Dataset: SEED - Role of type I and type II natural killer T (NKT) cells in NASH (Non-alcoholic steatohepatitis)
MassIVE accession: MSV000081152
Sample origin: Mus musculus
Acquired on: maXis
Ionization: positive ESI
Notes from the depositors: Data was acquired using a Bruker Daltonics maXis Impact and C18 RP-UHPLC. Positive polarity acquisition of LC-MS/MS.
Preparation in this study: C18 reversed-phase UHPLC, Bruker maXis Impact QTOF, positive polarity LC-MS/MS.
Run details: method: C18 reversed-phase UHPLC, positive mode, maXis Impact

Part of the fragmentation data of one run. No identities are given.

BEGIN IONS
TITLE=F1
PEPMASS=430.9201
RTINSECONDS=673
429.2878 26
428.3134 11
226.9554 65
158.9677 93
90.9780 100
END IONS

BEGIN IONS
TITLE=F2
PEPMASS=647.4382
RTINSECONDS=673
647.4341 100
644.4478 3
632.7666 6
611.3987 4
475.2928 4
371.2448 4
242.9236 4
233.1840 3
226.9572 11
216.9259 4
203.1344 4
158.9660 10
117.0941 4
87.0454 12
81.0315 4
END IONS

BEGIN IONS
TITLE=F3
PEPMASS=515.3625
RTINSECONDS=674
515.3636 100
469.3181 5
242.9296 7
226.9557 10
158.9657 15
107.9678 4
90.9775 13
END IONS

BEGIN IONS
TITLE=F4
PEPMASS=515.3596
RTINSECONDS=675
515.3616 100
513.3469 6
469.3217 7
243.9471 6
226.9569 14
176.0690 6
175.0362 5
172.9861 5
158.9672 21
107.9677 8
90.9776 16
END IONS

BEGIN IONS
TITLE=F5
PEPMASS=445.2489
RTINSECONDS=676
445.2466 100
443.3405 23
400.2433 5
399.2405 20
341.1959 6
175.0420 6
158.9664 9
107.9675 11
90.9764 12
END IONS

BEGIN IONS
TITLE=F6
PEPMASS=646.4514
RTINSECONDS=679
632.4281 31
632.1030 32
623.9441 37
533.3306 33
371.1664 60
226.9522 54
158.9668 100
90.9790 40
87.0442 79
END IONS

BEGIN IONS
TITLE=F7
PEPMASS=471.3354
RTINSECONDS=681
471.3348 100
END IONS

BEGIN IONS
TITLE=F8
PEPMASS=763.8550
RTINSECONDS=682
763.8580 100
748.5223 6
748.1853 6
727.9886 5
727.4806 6
679.4627 6
583.4019 5
563.3870 5
533.3362 6
525.3558 6
496.3372 5
467.3156 13
447.2982 4
438.3004 6
420.8943 8
417.2518 5
394.2552 8
389.2585 5
380.2426 6
352.9015 9
313.1965 5
226.9546 52
218.9222 5
216.9246 17
203.1336 6
200.1243 7
158.9664 11
87.0450 23
END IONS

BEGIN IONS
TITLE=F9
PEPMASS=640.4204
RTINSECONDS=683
640.4201 100
298.9818 12
243.9497 5
230.9883 6
228.9623 5
226.9550 16
216.9240 8
205.1089 7
200.9554 6
162.9995 10
133.0870 5
87.0448 8
END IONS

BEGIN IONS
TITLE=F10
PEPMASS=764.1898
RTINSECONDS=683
764.1980 100
762.5167 27
748.5137 9
737.5091 8
727.4793 11
679.4775 5
525.8607 5
525.3635 6
496.3451 10
467.3193 11
447.2934 6
438.8045 7
438.2934 9
409.2815 5
380.2480 6
362.9328 9
352.8999 10
261.1808 6
226.9558 45
218.9233 12
216.9265 13
200.1259 9
186.1282 5
158.9673 13
145.0888 5
117.0906 5
90.9769 6
87.0427 17
END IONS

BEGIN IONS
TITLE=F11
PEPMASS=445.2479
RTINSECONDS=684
445.2471 100
443.3436 27
443.2738 7
400.2422 5
399.2419 29
176.0652 5
175.0331 6
158.9661 14
90.9765 18
END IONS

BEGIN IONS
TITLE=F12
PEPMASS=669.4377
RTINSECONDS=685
669.4431 45
667.7927 51
667.4481 63
667.3974 9
667.1140 100
666.7788 80
652.1096 3
651.7851 8
651.4626 4
226.9547 43
203.1312 5
158.9661 23
115.0772 4
90.9775 7
87.0452 17
END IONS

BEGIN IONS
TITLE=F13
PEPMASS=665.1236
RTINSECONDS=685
663.4283 10
662.4246 10
651.7836 16
651.4427 9
591.3778 11
417.2542 9
362.9323 12
226.9551 100
203.1315 24
175.1359 10
158.9659 48
117.0915 13
90.9780 17
87.0450 47
END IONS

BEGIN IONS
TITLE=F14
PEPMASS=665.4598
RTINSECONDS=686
663.4323 10
662.4081 8
651.7819 8
651.4465 13
646.4388 10
475.2938 14
417.2635 9
341.1971 8
319.2175 7
226.9553 100
203.1338 22
175.1358 17
158.9656 53
145.0883 8
117.0948 15
90.9784 16
87.0459 39
END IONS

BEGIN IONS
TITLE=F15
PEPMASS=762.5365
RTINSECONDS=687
727.9744 12
727.4723 9
525.3568 10
496.3393 9
467.8201 11
467.3176 13
447.3036 11
420.8936 9
417.2599 10
409.7749 11
409.2708 14
380.7551 12
380.2475 14
362.9281 13
359.2169 10
352.9022 30
291.2207 9
233.1799 9
226.9547 100
218.9234 25
216.9270 55
200.1229 9
186.1283 13
158.9667 22
99.0822 12
90.9790 9
87.0462 33
80.9489 9
END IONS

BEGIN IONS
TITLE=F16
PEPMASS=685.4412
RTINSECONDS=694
685.4440 100
683.4371 5
666.7763 4
243.9443 3
226.9546 13
218.9199 5
216.9238 4
183.2156 3
158.9651 7
90.9779 5
87.0470 4
END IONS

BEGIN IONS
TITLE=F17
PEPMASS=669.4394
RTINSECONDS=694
669.4379 43
667.7899 43
667.4524 67
667.1130 100
666.9486 3
666.7776 71
651.7901 3
651.4416 5
647.4424 3
467.8110 2
226.9543 37
158.9668 15
90.9783 7
87.0450 8
END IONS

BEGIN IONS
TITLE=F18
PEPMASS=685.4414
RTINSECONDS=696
685.4406 100
683.4451 5
243.9428 4
226.9548 13
216.9285 3
203.1319 5
158.9684 5
87.0455 4
END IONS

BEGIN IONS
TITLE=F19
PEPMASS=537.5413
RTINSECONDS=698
537.5428 5
310.3121 1
300.3130 3
299.3086 27
284.2880 1
283.2868 14
282.2827 100
281.2993 11
254.2516 2
162.9986 1
90.9782 1
END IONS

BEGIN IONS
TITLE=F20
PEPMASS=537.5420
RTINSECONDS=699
537.5408 4
519.5327 1
300.3128 6
299.3096 29
284.2873 3
283.2874 21
282.2834 100
282.1926 1
281.2981 21
254.2489 1
90.9783 2
END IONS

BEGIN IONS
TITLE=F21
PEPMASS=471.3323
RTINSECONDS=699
471.3352 100
135.0055 9
END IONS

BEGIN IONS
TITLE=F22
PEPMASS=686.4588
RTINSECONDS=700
686.4603 100
684.4614 4
683.9573 4
683.4549 8
671.4645 4
671.1256 4
667.4493 3
510.8347 3
510.3396 3
475.2972 3
365.2296 4
341.1999 3
319.2167 4
261.1792 3
243.9429 4
226.9542 9
216.9252 3
203.1295 6
200.1237 3
175.1331 3
158.9673 4
117.0940 4
90.9735 3
87.0455 14
END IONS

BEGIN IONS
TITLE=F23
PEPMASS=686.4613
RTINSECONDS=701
686.4611 100
684.4565 4
683.9575 3
683.4484 4
671.7932 3
671.4537 3
671.1296 4
670.7923 3
597.8925 2
591.3798 2
475.2896 3
423.2694 3
341.1954 2
261.1740 4
243.9447 2
229.1460 3
226.9549 9
216.9254 2
203.1307 4
200.1210 4
158.9655 5
87.0451 18
81.0308 4
END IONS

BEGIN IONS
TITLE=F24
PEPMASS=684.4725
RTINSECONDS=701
681.4467 18
671.4611 15
671.1232 25
670.7929 20
533.3248 18
417.2492 22
319.2122 22
243.9493 23
226.9529 58
216.9223 38
203.1299 18
200.1238 22
158.9684 43
145.0893 16
90.9754 16
87.0453 100
END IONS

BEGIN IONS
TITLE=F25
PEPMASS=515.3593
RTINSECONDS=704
515.3590 100
513.3414 6
469.3217 4
243.9429 4
226.9525 8
176.0676 6
175.0352 7
158.9669 19
107.9691 8
90.9785 6
90.9613 4
END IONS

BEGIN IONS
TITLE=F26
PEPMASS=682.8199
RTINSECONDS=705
680.4540 15
679.4117 29
671.1306 17
670.7995 19
649.4124 16
591.3745 17
533.3318 16
495.2670 13
475.2965 31
417.2506 36
258.1658 14
229.1470 29
226.9534 41
216.9250 13
203.1304 41
200.1243 14
175.1359 17
158.9647 34
117.0935 14
88.0484 13
87.0451 100
81.0322 26
END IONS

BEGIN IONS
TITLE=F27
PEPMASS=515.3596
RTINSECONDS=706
515.3608 100
513.3503 6
469.3177 5
243.9429 6
226.9556 12
158.9666 11
90.9752 16
END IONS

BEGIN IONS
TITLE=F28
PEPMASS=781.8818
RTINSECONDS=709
779.5331 21
778.5173 19
768.1954 11
649.4122 15
475.2924 14
417.2467 15
341.2116 11
261.1747 22
258.1659 12
229.1456 25
226.9527 65
216.9244 14
203.1308 32
200.1242 20
158.9637 20
87.0444 100
END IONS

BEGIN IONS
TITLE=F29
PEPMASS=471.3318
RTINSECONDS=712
471.3319 100
200.9532 4
134.0210 4
END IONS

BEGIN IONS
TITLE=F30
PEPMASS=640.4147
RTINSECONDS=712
640.4142 100
637.4323 9
617.9293 5
617.4172 9
298.9723 7
283.2656 5
230.9920 5
226.9530 15
203.1260 6
158.9653 8
87.0443 10
END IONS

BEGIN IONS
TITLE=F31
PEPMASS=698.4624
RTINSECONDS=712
698.4568 62
696.4747 7
696.1349 8
695.8018 8
695.4717 10
430.9224 4
362.9272 10
294.9435 6
226.9527 100
200.1218 5
158.9636 17
90.9769 4
87.0438 11
END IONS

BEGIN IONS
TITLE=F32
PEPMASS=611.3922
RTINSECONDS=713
611.3951 100
588.8857 5
588.3888 7
226.9537 9
203.1277 5
200.9553 29
87.0465 7
END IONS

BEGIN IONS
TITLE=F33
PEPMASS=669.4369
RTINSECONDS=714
669.4360 100
667.7874 14
667.4385 21
667.1080 42
666.7722 28
666.7196 5
362.9348 5
294.9390 5
243.9437 5
227.9576 5
226.9523 72
158.9650 42
90.9766 20
87.0448 16
END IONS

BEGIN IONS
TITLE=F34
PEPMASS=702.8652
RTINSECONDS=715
700.4667 4
699.9539 5
699.4669 6
698.9673 3
690.4736 4
669.4304 6
591.3676 3
452.2861 3
430.9148 4
430.8757 3
423.2820 3
362.9292 16
294.9405 9
227.9571 5
226.9528 100
203.1239 3
200.1205 5
158.9657 33
145.0872 4
90.9771 5
87.0448 14
END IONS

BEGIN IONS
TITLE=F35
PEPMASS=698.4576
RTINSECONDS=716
698.4544 91
696.8017 5
696.4782 7
696.1430 8
695.7966 8
695.4753 9
675.4521 5
399.2397 5
362.9276 11
294.9433 5
226.9533 100
218.9239 5
158.9654 31
157.1228 5
90.9778 10
87.0444 14
END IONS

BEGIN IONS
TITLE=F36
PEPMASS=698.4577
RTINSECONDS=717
698.4532 71
696.4678 9
696.1324 7
695.7979 6
695.4691 4
675.4662 4
362.9314 12
311.2988 4
226.9532 100
203.1307 5
163.0013 4
158.9657 15
145.0851 5
90.9765 7
87.0446 9
81.0317 4
END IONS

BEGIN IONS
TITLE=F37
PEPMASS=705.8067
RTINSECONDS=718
705.8054 100
690.8120 2
690.4677 5
690.1302 5
669.4359 3
475.2882 2
430.9097 2
417.2487 5
394.2441 3
362.9263 8
298.9713 3
294.9396 2
287.6841 2
229.1453 3
227.9563 3
226.9534 76
216.9217 2
203.1308 6
200.1200 2
158.9652 18
117.0931 2
90.9771 8
88.0489 2
87.0443 17
81.0310 2
END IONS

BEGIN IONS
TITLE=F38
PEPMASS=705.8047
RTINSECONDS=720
705.8065 100
690.4751 4
690.1415 5
686.4541 2
649.4239 3
533.3307 4
481.3057 3
475.2847 3
430.9158 5
417.2454 5
362.9277 8
319.2143 3
294.9382 4
261.1715 3
227.9565 3
226.9540 69
203.1290 6
200.1229 4
158.9653 15
90.9776 8
87.0446 24
END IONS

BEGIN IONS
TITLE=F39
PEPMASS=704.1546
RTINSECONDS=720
690.7989 3
690.4684 5
690.1376 4
669.4348 3
649.4142 4
533.3406 2
475.2840 5
430.9122 6
423.2724 4
417.2469 4
362.9279 17
359.2095 4
319.2216 3
294.9405 7
261.1709 4
258.1650 3
244.1705 3
227.9592 3
226.9531 100
203.1278 6
175.1356 3
158.9656 21
117.0926 4
90.9781 10
87.0445 18
END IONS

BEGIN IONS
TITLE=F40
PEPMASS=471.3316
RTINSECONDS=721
471.3316 100
469.3111 9
90.9767 5
END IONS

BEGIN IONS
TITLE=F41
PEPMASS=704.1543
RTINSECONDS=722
691.1269 5
690.8058 4
690.4691 5
690.1301 9
533.3361 5
481.3120 4
475.2872 5
430.9127 7
423.2699 4
417.2442 7
362.9297 13
294.9431 4
261.1698 4
229.1460 5
226.9523 100
203.1289 7
200.1245 4
158.9653 25
145.0878 4
90.9775 6
87.0447 24
END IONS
